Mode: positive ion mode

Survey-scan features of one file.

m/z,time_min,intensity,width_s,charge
656.278,15.68,5.1e1,9,-
515.367,15.68,5.0e1,7,-
702.278,15.68,4.6e1,6,-
689.270,15.68,4.5e1,11,-
712.453,15.68,4.2e1,5,-
722.462,15.68,4.1e1,3,-
821.483,15.69,1.4e2,7,-
691.267,15.69,9.1e1,7,1
602.437,15.69,6.5e1,4,-
701.269,15.69,6.2e1,4,-
531.396,15.69,6.1e1,7,-
177.054,15.69,5.8e1,6,-
593.276,15.69,5.2e1,3,-
765.436,15.69,5.2e1,6,-
816.519,15.69,1.4e2,5,-
969.567,15.69,1.0e2,18,1
735.275,15.69,5.5e1,6,-
707.255,15.69,4.8e1,5,-
715.204,15.69,4.7e1,5,-
993.567,15.70,1.3e2,8,1
740.501,15.70,5.5e1,6,-
989.614,15.70,4.9e1,7,-
812.535,15.71,1.3e2,3,-
687.265,15.71,7.7e1,9,-
719.281,15.71,6.1e1,8,-
673.278,15.72,7.8e1,11,-
753.280,15.72,7.4e1,4,-
672.416,15.72,7.4e1,7,-
726.449,15.72,5.5e1,5,-
863.497,15.72,5.2e1,4,-
762.475,15.72,5.1e1,8,-
758.552,15.73,1.4e2,16,1
768.535,15.73,1.0e2,6,-
988.608,15.73,9.3e1,9,-
643.251,15.73,5.5e1,4,1
675.228,15.73,5.3e1,6,-
391.282,15.73,4.7e1,7,-
635.246,15.73,4.4e1,6,-
659.244,15.74,1.8e2,4,1
975.555,15.74,9.1e1,8,1
